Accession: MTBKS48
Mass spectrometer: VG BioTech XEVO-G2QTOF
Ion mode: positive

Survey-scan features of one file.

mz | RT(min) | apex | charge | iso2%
421.041 | 0.84 | 1.1e3 | - | -
351.973 | 0.84 | 1.2e3 | - | -
114.893 | 0.84 | 1.2e3 | - | -
214.850 | 0.84 | 2.0e3 | - | -
365.987 | 0.84 | 1.7e3 | - | -
222.989 | 0.84 | 3.5e4 | 1 | 16
392.998 | 0.84 | 3.2e3 | 1 | 25
407.013 | 0.84 | 3.1e3 | 1 | 13
435.056 | 0.84 | 1.7e3 | - | -
380.884 | 0.84 | 1.1e3 | - | -
213.075 | 0.84 | 9.6e3 | 1 | 9
196.049 | 0.84 | 2.4e3 | 1 | -
158.093 | 0.85 | 5.5e3 | 1 | -
222.030 | 0.85 | 2.0e3 | - | -
175.120 | 0.85 | 7.0e4 | 1 | 1
116.071 | 0.85 | 3.3e3 | 1 | -
167.022 | 0.85 | 2.0e3 | - | -
157.109 | 0.85 | 1.3e3 | - | -
296.067 | 0.85 | 7.2e3 | 1 | 12
130.050 | 0.86 | 5.8e4 | 1 | 1
147.077 | 0.86 | 1.7e4 | 1 | -
104.108 | 0.86 | 7.0e3 | 1 | -
156.077 | 0.86 | 1.2e3 | - | -
185.033 | 0.86 | 1.2e4 | 1 | 6
84.045 | 0.86 | 4.0e3 | 1 | -
184.074 | 0.86 | 3.8e3 | - | -
323.940 | 0.86 | 2.9e3 | - | -
313.806 | 0.86 | 1.1e3 | - | -
310.829 | 0.86 | 1.1e3 | - | -
240.867 | 0.87 | 1.4e3 | - | -
139.915 | 0.87 | 1.8e3 | - | -
258.111 | 0.87 | 6.9e3 | 1 | -
174.896 | 0.87 | 2.9e3 | - | -
148.061 | 0.89 | 3.2e3 | - | -
214.060 | 0.89 | 1.9e3 | 1 | 6
322.971 | 0.89 | 1.1e3 | 1 | -
214.061 | 0.90 | 2.6e3 | - | -
159.077 | 0.90 | 4.9e3 | 1 | -
219.028 | 0.91 | 1.7e3 | - | -
131.055 | 0.91 | 1.3e3 | - | -
127.039 | 0.91 | 1.2e3 | 1 | -
381.081 | 0.92 | 1.8e3 | - | -
122.072 | 0.92 | 4.6e3 | 1 | -
271.977 | 0.92 | 4.8e3 | 1 | 24
144.049 | 0.92 | 2.0e3 | - | -
504.988 | 0.92 | 1.1e3 | 1 | -
265.113 | 0.93 | 1.0e4 | 1 | 7
175.114 | 0.93 | 7.1e3 | - | -
467.034 | 0.93 | 2.6e3 | 1 | 28
234.021 | 0.93 | 4.6e4 | - | -
236.019 | 0.93 | 6.5e3 | - | -
343.112 | 0.93 | 2.5e3 | - | -
662.092 | 0.93 | 2.3e3 | 1 | -
176.105 | 0.93 | 2.7e3 | - | -
662.090 | 0.93 | 1.9e3 | 1 | 18
857.151 | 0.93 | 1.1e3 | - | -
133.061 | 0.93 | 1.9e3 | - | -
157.098 | 0.93 | 1.1e3 | - | -
235.024 | 0.93 | 4.0e3 | - | -
299.124 | 0.93 | 1.8e3 | 1 | -
147.077 | 0.94 | 2.5e4 | 1 | 1
429.078 | 0.94 | 1.2e4 | 1 | 20
175.109 | 0.94 | 5.5e3 | - | -
343.138 | 0.94 | 2.2e3 | - | -
371.163 | 0.94 | 1.4e3 | - | -
624.136 | 0.94 | 7.6e3 | 1 | 23
819.193 | 0.94 | 5.9e3 | 1 | -
370.168 | 0.94 | 2.0e3 | - | -
1014.248 | 0.94 | 1.3e3 | 1 | 34
588.183 | 0.94 | 1.0e3 | - | -
342.135 | 0.94 | 1.3e4 | - | -
1209.306 | 0.94 | 1.7e3 | 1 | -
328.122 | 0.94 | 1.6e3 | - | -
537.192 | 0.94 | 1.1e3 | - | -
391.122 | 0.94 | 6.5e4 | 1 | 13
191.104 | 0.94 | 2.2e3 | 1 | -
821.191 | 0.94 | 1.8e3 | 1 | 13
732.251 | 0.94 | 1.4e3 | - | -
196.065 | 0.95 | 2.3e5 | 1 | 6
586.179 | 0.95 | 6.4e3 | 1 | 21
203.152 | 0.95 | 1.1e3 | - | -
343.122 | 0.95 | 2.6e3 | - | -
311.129 | 0.96 | 4.3e4 | 1 | 7
70.066 | 0.96 | 3.9e3 | 1 | -
116.071 | 0.96 | 8.1e4 | 1 | 1
555.119 | 0.97 | 1.1e3 | - | -
263.089 | 0.97 | 2.1e3 | - | -
302.136 | 0.97 | 7.1e3 | 1 | -
473.164 | 0.97 | 4.0e3 | - | -
244.094 | 0.97 | 1.6e3 | 1 | -
620.242 | 0.97 | 1.2e3 | - | -
553.123 | 0.97 | 7.0e3 | 1 | -
407.116 | 0.97 | 5.9e3 | 1 | -
458.187 | 0.97 | 1.5e3 | - | -
633.113 | 0.97 | 1.2e3 | 1 | 23
127.040 | 0.97 | 3.0e3 | - | -
553.154 | 0.97 | 2.3e3 | - | -
85.029 | 0.97 | 1.2e3 | - | -
358.100 | 0.98 | 1.8e4 | 1 | -
197.049 | 0.98 | 1.8e3 | - | -
327.123 | 0.98 | 6.9e3 | - | -
198.042 | 0.98 | 2.2e3 | - | -
344.084 | 0.98 | 2.1e3 | - | -
543.133 | 0.98 | 1.6e3 | 1 | -
325.119 | 0.98 | 1.3e3 | - | -
212.060 | 0.98 | 2.0e4 | 1 | 7
360.098 | 0.98 | 2.5e3 | 1 | -
476.013 | 0.98 | 1.9e3 | - | -
145.050 | 0.98 | 1.4e3 | - | -
555.127 | 0.98 | 1.3e3 | - | -
128.053 | 0.98 | 1.2e3 | - | -
381.081 | 0.98 | 5.9e3 | 1 | -
182.031 | 0.98 | 2.6e3 | - | -
569.152 | 0.98 | 1.0e3 | 1 | 13
141.019 | 0.99 | 2.1e3 | - | -
348.072 | 0.99 | 1.3e3 | - | -
553.159 | 0.99 | 1.9e3 | 1 | -
261.038 | 0.99 | 1.4e3 | - | -
132.048 | 0.99 | 1.3e3 | 1 | -
250.016 | 0.99 | 1.6e3 | - | -
210.063 | 0.99 | 1.3e3 | - | -
372.118 | 0.99 | 1.2e3 | - | -
396.056 | 0.99 | 4.1e3 | - | -
332.135 | 0.99 | 2.3e3 | - | -
175.025 | 1.00 | 1.2e3 | - | -
177.040 | 1.00 | 2.2e3 | 1 | -
129.019 | 1.00 | 1.1e3 | - | -
130.087 | 1.01 | 3.6e3 | 1 | -
113.024 | 1.01 | 1.1e3 | - | -
95.013 | 1.01 | 1.8e3 | 1 | -
503.149 | 1.01 | 1.3e3 | - | -
308.093 | 1.02 | 2.4e4 | - | -
118.087 | 1.02 | 3.1e3 | - | -
310.091 | 1.02 | 1.8e3 | 1 | -
162.023 | 1.02 | 2.8e3 | - | -
179.049 | 1.02 | 7.6e3 | 1 | -
233.060 | 1.02 | 3.3e3 | 1 | -
346.048 | 1.02 | 1.5e3 | - | -
309.096 | 1.03 | 3.6e3 | - | -
175.119 | 1.03 | 1.3e3 | - | -
263.088 | 1.08 | 2.0e3 | - | -
131.036 | 1.18 | 1.0e3 | - | -
131.034 | 1.21 | 1.4e3 | - | -
141.019 | 1.21 | 1.2e3 | - | -
263.090 | 1.25 | 1.3e3 | - | -
212.060 | 1.28 | 1.1e4 | - | -
118.087 | 1.28 | 1.7e3 | 1 | -
212.062 | 1.34 | 1.1e3 | - | -
130.087 | 1.35 | 2.6e3 | - | -
182.031 | 1.41 | 1.7e3 | - | -
302.135 | 1.46 | 5.9e3 | 1 | -
309.094 | 1.48 | 1.3e3 | - | -
233.060 | 1.49 | 1.5e3 | - | -
233.058 | 1.50 | 1.5e3 | - | -
133.032 | 1.51 | 1.4e3 | - | -
150.059 | 1.52 | 1.3e3 | 1 | 4
141.959 | 1.55 | 1.3e3 | - | -
308.092 | 1.60 | 2.0e4 | - | -
162.022 | 1.60 | 3.6e3 | - | -
310.090 | 1.60 | 1.3e3 | - | -
233.060 | 1.61 | 4.1e3 | - | -
309.095 | 1.61 | 3.2e3 | - | -
179.049 | 1.61 | 9.4e3 | - | -
130.032 | 1.85 | 1.5e3 | 1 | -
359.101 | 1.86 | 2.7e3 | - | -
795.144 | 1.86 | 1.7e3 | 1 | -
196.046 | 1.86 | 3.4e4 | 1 | 12
128.053 | 1.86 | 2.1e3 | - | -
360.095 | 1.86 | 1.8e3 | - | -
325.077 | 1.86 | 1.1e3 | - | -
358.098 | 1.86 | 1.4e4 | - | -
146.063 | 1.87 | 1.9e3 | - | -
132.048 | 1.87 | 2.2e3 | 1 | -
411.010 | 1.87 | 1.3e3 | - | -
130.050 | 1.88 | 2.9e3 | - | -
114.055 | 1.89 | 1.0e3 | - | -
183.085 | 1.90 | 1.2e3 | - | -
136.076 | 1.91 | 4.5e3 | 1 | -
165.055 | 1.91 | 7.8e3 | - | -
123.044 | 1.91 | 1.3e3 | - | -
182.081 | 1.91 | 1.1e4 | - | -
332.134 | 1.91 | 5.3e3 | - | -
241.155 | 1.91 | 1.6e3 | - | -
424.065 | 1.92 | 1.7e3 | - | -
147.045 | 1.92 | 1.6e3 | - | -
166.072 | 1.92 | 1.4e3 | - | -
127.039 | 1.92 | 1.4e3 | - | -
470.109 | 1.92 | 2.8e3 | 1 | -
145.050 | 1.92 | 1.6e3 | - | -
163.061 | 1.92 | 1.2e3 | - | -
424.072 | 1.93 | 1.0e3 | - | -
138.092 | 1.93 | 1.3e3 | 1 | -
121.065 | 1.94 | 5.7e3 | 1 | -
210.062 | 1.94 | 1.0e3 | - | -
268.104 | 1.95 | 7.5e3 | 1 | 2
136.062 | 1.95 | 3.6e3 | 1 | -
241.155 | 1.98 | 1.0e3 | 1 | -
152.057 | 2.00 | 1.4e3 | - | -
147.048 | 2.00 | 1.2e3 | - | -
210.062 | 2.01 | 3.3e3 | - | -
133.105 | 2.01 | 1.3e3 | - | -
372.115 | 2.01 | 2.4e3 | - | -
160.079 | 2.01 | 1.2e3 | 1 | -
86.097 | 2.02 | 3.4e3 | - | -
132.102 | 2.02 | 1.4e4 | - | -
180.088 | 2.08 | 5.2e3 | 1 | -
124.040 | 2.11 | 4.4e3 | 1 | -
254.162 | 2.11 | 2.1e3 | 1 | -
307.104 | 2.14 | 4.5e3 | - | -
308.097 | 2.14 | 1.7e3 | - | -
144.048 | 2.15 | 7.7e3 | 1 | 5
306.101 | 2.15 | 2.7e4 | - | -
308.100 | 2.15 | 2.3e3 | - | -
178.127 | 2.16 | 1.3e3 | 1 | -
271.075 | 2.21 | 1.5e3 | - | -
286.140 | 2.21 | 1.3e3 | - | -
181.066 | 2.24 | 1.1e3 | - | -
209.045 | 2.25 | 6.2e3 | 1 | -
226.071 | 2.25 | 1.6e4 | 1 | -
210.076 | 2.25 | 6.9e3 | 1 | -
180.066 | 2.25 | 4.6e3 | - | -
164.071 | 2.25 | 2.8e3 | - | -
192.066 | 2.26 | 1.3e3 | - | -
129.037 | 2.27 | 2.8e3 | - | -
173.023 | 2.27 | 1.1e3 | 2 | -
147.047 | 2.28 | 2.0e3 | - | -
147.066 | 2.28 | 1.3e3 | - | -
146.064 | 2.28 | 1.2e4 | - | -
101.042 | 2.28 | 1.1e3 | - | -
407.155 | 2.31 | 1.0e3 | - | -
138.055 | 2.32 | 1.7e3 | 1 | -
306.040 | 2.33 | 1.6e3 | - | -
236.131 | 2.34 | 1.5e3 | - | -
190.127 | 2.35 | 1.1e3 | - | -
149.060 | 2.37 | 2.9e3 | - | -
103.054 | 2.37 | 1.4e3 | 1 | -
120.081 | 2.38 | 4.8e4 | 1 | 1
166.086 | 2.38 | 4.2e4 | 1 | 2
131.049 | 2.38 | 3.6e3 | - | -
454.169 | 2.38 | 1.6e3 | 1 | -
178.050 | 2.38 | 1.6e3 | - | -
485.211 | 2.40 | 1.2e3 | - | -
186.956 | 2.41 | 1.1e3 | - | -
241.053 | 2.42 | 2.5e3 | 1 | -
240.050 | 2.42 | 1.9e4 | - | -
124.039 | 2.42 | 1.3e3 | - | -
158.081 | 2.42 | 4.0e3 | 1 | -
384.114 | 2.42 | 2.8e3 | 1 | -
252.072 | 2.43 | 1.4e3 | - | -
358.092 | 2.44 | 1.1e3 | 1 | -
161.063 | 2.45 | 1.8e3 | - | -
227.101 | 2.46 | 1.0e3 | - | -
178.090 | 2.46 | 2.1e3 | - | -
231.050 | 2.47 | 2.6e3 | - | -
127.039 | 2.47 | 3.5e3 | 1 | -
219.134 | 2.48 | 1.2e3 | - | -
146.081 | 2.48 | 2.0e3 | 1 | -
333.058 | 2.48 | 1.9e3 | - | -
202.108 | 2.50 | 1.6e3 | - | -
220.118 | 2.51 | 6.4e3 | - | -
206.045 | 2.54 | 1.4e3 | - | -
193.145 | 2.55 | 1.3e3 | - | -
186.956 | 2.55 | 1.0e3 | - | -
192.142 | 2.55 | 8.4e3 | - | -
158.961 | 2.57 | 2.1e3 | - | -
437.154 | 2.58 | 1.0e3 | - | -
355.114 | 2.58 | 1.0e3 | 1 | -
207.067 | 2.60 | 1.1e3 | - | -
392.101 | 2.61 | 5.7e3 | - | -
238.094 | 2.63 | 3.1e3 | - | -
188.111 | 2.63 | 1.5e3 | 1 | -
130.065 | 2.64 | 2.4e3 | 1 | -
400.145 | 2.64 | 1.1e3 | - | -
485.114 | 2.70 | 1.5e3 | 1 | 17
298.097 | 2.71 | 5.1e3 | - | -
136.062 | 2.71 | 1.7e3 | - | -
485.119 | 2.73 | 3.1e3 | - | -
392.149 | 2.79 | 1.2e3 | - | -
160.079 | 2.81 | 4.4e3 | 1 | 9
186.956 | 2.81 | 1.0e3 | - | -
206.101 | 2.83 | 1.4e3 | - | -
188.071 | 2.84 | 2.7e4 | 1 | 1
146.061 | 2.84 | 2.1e3 | 1 | -
205.098 | 2.84 | 8.7e3 | - | -
277.165 | 2.85 | 1.2e3 | 1 | -
180.051 | 2.88 | 7.8e3 | 1 | -
324.094 | 2.88 | 1.9e3 | - | -
114.037 | 2.89 | 1.4e3 | - | -
395.015 | 2.89 | 1.3e3 | - | -
132.048 | 2.89 | 3.9e3 | - | -
342.104 | 2.89 | 3.6e3 | - | -
162.041 | 2.89 | 3.5e3 | 1 | -
191.034 | 2.91 | 3.6e3 | - | -
157.050 | 2.92 | 1.3e3 | - | -
163.075 | 2.92 | 1.2e3 | - | -
132.052 | 2.93 | 1.1e3 | - | -
131.049 | 2.93 | 3.0e3 | - | -
186.956 | 2.97 | 1.0e3 | - | -
158.961 | 3.01 | 2.0e3 | - | -
225.075 | 3.04 | 1.7e3 | - | -
208.067 | 3.04 | 1.6e3 | - | -
175.038 | 3.05 | 1.1e3 | - | -
254.104 | 3.05 | 2.0e3 | - | -
138.127 | 3.06 | 1.3e3 | - | -
184.115 | 3.06 | 2.8e3 | - | -
252.108 | 3.06 | 2.1e4 | 1 | 11
202.126 | 3.06 | 6.8e3 | - | -
414.160 | 3.07 | 7.2e3 | 1 | 15
185.121 | 3.07 | 1.4e3 | 1 | -
381.138 | 3.07 | 1.1e3 | - | -
277.165 | 3.08 | 2.1e3 | - | -
249.086 | 3.09 | 2.3e3 | - | -
235.074 | 3.09 | 1.1e3 | - | -
209.056 | 3.10 | 1.4e3 | - | -
207.060 | 3.10 | 2.2e4 | - | -
131.068 | 3.10 | 1.0e3 | - | -
369.111 | 3.11 | 4.5e3 | 1 | 7
130.065 | 3.11 | 6.4e3 | - | -
208.062 | 3.11 | 2.9e3 | - | -
193.049 | 3.15 | 1.5e3 | - | -
130.159 | 3.17 | 2.6e3 | 1 | -
186.956 | 3.22 | 1.2e3 | - | -
422.138 | 3.25 | 1.7e3 | 1 | -
369.118 | 3.26 | 1.5e3 | - | -
353.134 | 3.28 | 1.7e3 | 1 | -
595.166 | 3.28 | 1.1e4 | 1 | -
741.223 | 3.28 | 1.0e4 | 1 | -
743.242 | 3.29 | 1.0e3 | - | -
433.113 | 3.29 | 1.1e4 | 1 | 4
441.047 | 3.36 | 1.8e3 | - | -
293.117 | 3.36 | 1.1e3 | - | -
224.068 | 3.37 | 3.8e3 | - | -
369.117 | 3.37 | 1.1e3 | - | -
175.039 | 3.37 | 9.8e3 | 1 | 2
665.118 | 3.37 | 1.1e3 | - | -
207.066 | 3.37 | 8.9e4 | 1 | 2
147.044 | 3.37 | 1.5e3 | - | -
225.076 | 3.38 | 2.0e4 | 1 | -
386.122 | 3.38 | 1.2e3 | - | -
425.085 | 3.38 | 2.3e3 | 1 | -
440.040 | 3.38 | 1.7e3 | - | -
538.192 | 3.40 | 1.0e3 | - | -
207.138 | 3.43 | 1.5e3 | - | -
194.067 | 3.44 | 1.0e3 | - | -
193.126 | 3.45 | 4.2e3 | 1 | 5
174.094 | 3.46 | 1.5e3 | - | -
449.105 | 3.47 | 1.1e3 | - | -
611.160 | 3.47 | 1.3e3 | 1 | -
449.109 | 3.47 | 1.2e3 | 1 | -
207.066 | 3.48 | 1.6e4 | - | -
425.085 | 3.48 | 1.2e3 | 1 | 12
175.039 | 3.48 | 2.3e3 | - | -
225.076 | 3.48 | 3.3e3 | - | -
208.069 | 3.48 | 1.9e3 | - | -
224.069 | 3.48 | 1.3e3 | - | -
161.079 | 3.52 | 1.8e3 | - | -
237.070 | 3.52 | 1.4e4 | 1 | 7
399.122 | 3.52 | 4.5e3 | - | -
160.076 | 3.52 | 1.3e4 | - | -
233.085 | 3.55 | 1.1e3 | - | -
207.139 | 3.55 | 7.7e3 | 1 | -
209.154 | 3.55 | 1.4e3 | - | -
233.086 | 3.56 | 1.8e3 | - | -
492.152 | 3.57 | 2.2e3 | - | -
1343.354 | 3.57 | 1.7e3 | - | -
379.096 | 3.58 | 1.9e3 | - | -
160.076 | 3.60 | 5.9e3 | - | -
145.053 | 3.61 | 1.6e3 | - | -
608.156 | 3.63 | 1.0e3 | 1 | -
235.181 | 3.63 | 6.5e4 | 1 | 2
354.119 | 3.64 | 2.0e3 | - | -
207.066 | 3.64 | 7.6e3 | - | -
208.070 | 3.65 | 1.1e3 | - | -
325.055 | 3.67 | 1.4e3 | - | -
172.097 | 3.69 | 7.4e3 | - | -
595.166 | 3.70 | 1.6e4 | 1 | -
433.113 | 3.70 | 1.4e4 | 1 | 6
287.055 | 3.70 | 1.8e3 | 1 | -
597.173 | 3.71 | 1.2e3 | - | -
235.180 | 3.72 | 1.2e3 | - | -
162.055 | 3.73 | 4.1e3 | 1 | -
443.298 | 3.73 | 1.4e3 | - | -
449.107 | 3.74 | 3.7e3 | - | -
128.108 | 3.83 | 1.9e3 | 1 | -
207.140 | 3.84 | 1.1e3 | - | -
207.137 | 3.85 | 1.1e3 | - | -
158.962 | 3.89 | 2.2e3 | - | -
183.187 | 3.90 | 1.1e3 | - | -
186.957 | 3.92 | 1.1e3 | 1 | -
225.149 | 3.98 | 1.8e3 | - | -
580.175 | 3.98 | 5.9e3 | 1 | -
207.138 | 3.98 | 4.4e3 | 1 | -
433.113 | 3.99 | 5.0e4 | 1 | 6
165.128 | 3.99 | 2.4e3 | - | -
183.138 | 3.99 | 1.1e3 | - | -
287.055 | 3.99 | 2.9e3 | 1 | -
581.180 | 3.99 | 1.5e3 | - | -
189.128 | 3.99 | 1.3e3 | - | -
579.171 | 3.99 | 1.8e4 | - | -
237.070 | 4.03 | 3.4e3 | - | -
